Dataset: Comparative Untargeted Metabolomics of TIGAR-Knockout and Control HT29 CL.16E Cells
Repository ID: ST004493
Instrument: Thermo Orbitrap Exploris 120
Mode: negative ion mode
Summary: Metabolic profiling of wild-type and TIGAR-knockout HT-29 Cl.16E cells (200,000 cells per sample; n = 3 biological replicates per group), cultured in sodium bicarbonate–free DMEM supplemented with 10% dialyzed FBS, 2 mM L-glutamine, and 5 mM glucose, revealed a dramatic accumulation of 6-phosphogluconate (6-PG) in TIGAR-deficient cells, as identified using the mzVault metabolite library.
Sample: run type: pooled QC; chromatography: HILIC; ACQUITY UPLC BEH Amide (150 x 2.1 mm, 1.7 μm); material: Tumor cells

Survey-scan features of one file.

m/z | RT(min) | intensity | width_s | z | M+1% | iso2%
788.7355 | 7.80 | 3.6e5 | 3 | - | - | -
989.9900 | 7.80 | 3.0e5 | 5 | - | - | -
951.3540 | 7.80 | 3.0e5 | 5 | - | - | -
801.2279 | 7.80 | 1.7e5 | 3 | - | - | -
931.3585 | 7.81 | 6.8e5 | 6 | - | - | -
909.0330 | 7.81 | 6.3e5 | 9 | - | - | -
894.7006 | 7.81 | 4.6e5 | 9 | - | - | -
822.7210 | 7.81 | 4.2e5 | 7 | - | - | -
588.7951 | 7.81 | 4.1e5 | 12 | - | - | -
684.1074 | 7.81 | 3.6e5 | 9 | - | - | -
689.0974 | 7.81 | 2.6e5 | 2 | - | - | -
700.2729 | 7.81 | 2.5e5 | 5 | - | - | -
787.7136 | 7.81 | 2.0e5 | 3 | - | - | -
956.6806 | 7.81 | 1.8e5 | 7 | - | - | -
580.3117 | 7.81 | 6.8e5 | 11 | - | - | -
940.6853 | 7.81 | 4.4e5 | 2 | - | - | -
670.8196 | 7.81 | 3.4e5 | 15 | - | - | -
498.8191 | 7.81 | 2.3e5 | 12 | - | - | -
429.8467 | 7.81 | 2.2e5 | 7 | - | - | -
952.1860 | 7.81 | 2.1e5 | 2 | - | - | -
652.8244 | 7.81 | 1.8e5 | 10 | - | - | -
844.0465 | 7.82 | 3.9e5 | 8 | - | - | -
820.7193 | 7.82 | 3.3e5 | 12 | - | - | -
458.8913 | 7.82 | 2.7e5 | 15 | - | - | -
904.1980 | 7.82 | 2.4e5 | 5 | - | - | -
1025.6550 | 7.82 | 1.9e5 | 2 | - | - | -
844.3805 | 7.82 | 1.6e5 | 6 | - | - | -
416.8985 | 7.82 | 7.2e5 | 16 | - | - | -
790.0725 | 7.82 | 5.9e5 | 9 | - | - | -
489.8525 | 7.82 | 5.9e5 | 13 | - | - | -
522.8624 | 7.82 | 5.4e5 | 11 | - | - | -
427.8783 | 7.82 | 5.2e5 | 14 | - | - | -
910.7053 | 7.82 | 3.6e5 | 6 | - | - | -
555.8265 | 7.82 | 3.2e5 | 12 | - | - | -
730.7665 | 7.82 | 2.8e5 | 4 | - | - | -
740.2599 | 7.82 | 2.8e5 | 12 | - | - | -
752.2580 | 7.82 | 2.7e5 | 13 | - | - | -
922.6812 | 7.82 | 2.5e5 | 10 | - | - | -
840.7511 | 7.82 | 2.2e5 | 7 | - | - | -
595.8172 | 7.82 | 2.1e5 | 10 | - | - | -
